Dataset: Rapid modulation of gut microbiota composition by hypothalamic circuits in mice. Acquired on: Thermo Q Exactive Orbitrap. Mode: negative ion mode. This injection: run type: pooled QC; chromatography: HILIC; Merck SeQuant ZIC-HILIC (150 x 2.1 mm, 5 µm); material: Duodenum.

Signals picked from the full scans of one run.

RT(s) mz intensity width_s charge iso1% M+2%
1386 333.938 2.9e4 35 - - -
1390 279.233 3.5e4 19 - - -
1390 118.932 3.2e4 35 - - -
1390 224.042 3.2e4 29 - - -
1393 225.000 6.6e4 142 - - -
1393 144.979 3.7e4 51 - - -
1393 145.063 2.7e4 42 - - -
1393 263.955 2.5e4 35 - - -
1396 174.003 2.9e5 174 - - -
1396 248.960 1.3e5 171 - - -
1396 91.014 1.2e5 58 - - -
1396 209.949 4.9e4 116 - - -
1396 316.921 4.7e4 48 - - -
1396 299.931 3.4e4 22 - - -
1396 162.895 3.0e4 32 - - -
1396 255.822 2.7e4 16 - - -
1396 213.938 2.5e4 19 - - -
1399 144.925 5.4e4 42 - - -
1399 158.083 4.4e4 32 - - -
1403 210.970 4.6e4 129 - - -
1403 143.072 4.5e4 109 - - -
1403 176.844 3.9e4 55 - - -
1412 68.996 4.2e5 23 - - -
1415 158.992 4.4e4 106 - - -
1415 246.895 4.3e4 61 - - -
1415 126.021 3.0e4 22 - - -
1415 250.887 2.8e4 42 - - -
1419 146.924 3.6e5 48 - - -
1419 216.881 2.7e5 35 - - -
1419 218.877 2.3e5 68 - - -
1419 260.916 1.9e5 51 - - -
1419 102.935 9.2e4 42 - - -
1419 328.904 8.7e4 61 - - -
1419 277.906 8.4e4 74 - - -
1419 294.896 7.8e4 32 - - -
1419 190.950 6.1e4 61 - - -
1422 226.910 4.4e5 38 - - -
1422 209.920 2.2e5 61 - - -
1422 148.920 1.6e5 35 - - -
1422 228.905 1.6e5 38 - - -
1422 148.940 9.4e4 45 - - -
1422 220.874 8.9e4 35 - - -
1422 262.911 8.5e4 45 - - -
1422 182.920 5.7e4 55 - - -
1422 148.045 4.7e4 42 - - -
1422 279.902 3.3e4 74 - - -
1422 194.083 2.6e4 22 - - -
1425 136.896 9.5e4 58 - - -
1425 342.855 6.4e4 29 - - -
1425 104.930 5.0e4 19 - - -
1425 138.891 3.8e4 22 - - -
1425 145.088 3.5e4 26 - - -
1425 390.842 3.5e4 16 - - -
1425 199.891 3.3e4 16 - - -
1425 296.891 2.4e4 13 - - -
1428 68.996 3.7e5 19 - - -
1428 388.842 6.8e4 32 - - -
1428 268.919 4.9e4 42 - - -
1428 150.935 4.6e4 32 - - -
1428 270.935 4.0e4 71 - - -
1428 165.930 3.2e4 48 - - -
1428 201.887 2.2e4 22 - - -
1431 90.981 3.9e5 19 - - -
1431 247.892 1.1e5 74 - - -
1431 196.922 6.8e4 42 - - -
1431 258.937 4.8e4 55 - - -
1431 206.945 4.5e4 32 - - -
1431 136.053 3.5e4 67 - - -
1431 308.847 3.2e4 26 - - -
1431 193.854 2.2e4 29 - - -
1435 163.915 5.4e4 58 - - -
1435 345.894 4.2e4 61 - - -
1438 224.042 4.2e4 93 - - -
1438 330.899 3.7e4 64 - - -
1438 245.903 3.6e4 55 - - -
1441 244.896 4.4e4 77 - - -
1444 90.982 3.7e5 23 - - -
1444 94.012 6.6e4 116 - - -
1444 152.997 3.0e4 26 - - -
1447 116.908 5.3e4 180 - - -
1447 145.063 3.3e4 55 - - -
1454 116.037 4.8e4 45 - - -
1454 279.233 3.9e4 16 - - -
1454 282.940 3.1e4 36 - - -
1457 146.961 6.6e4 39 - - -
1460 68.995 4.4e5 13 - - -
1460 211.914 1.5e5 431 - - -
1460 182.901 5.1e4 61 - - -
1460 163.930 3.6e4 68 - - -
1460 194.083 2.8e4 39 - - -
1464 92.011 9.9e4 77 - - -
1464 84.010 3.3e4 19 - - -
1464 126.021 3.0e4 58 - - -
1467 129.938 3.4e4 55 - - -
1467 118.006 2.7e4 29 - - -
1470 61.990 4.8e4 45 - - -
1473 137.037 3.9e4 26 - - -
1473 130.089 2.8e4 68 - - -
1476 90.982 3.6e5 19 - - -
1476 96.010 5.6e4 45 - - -
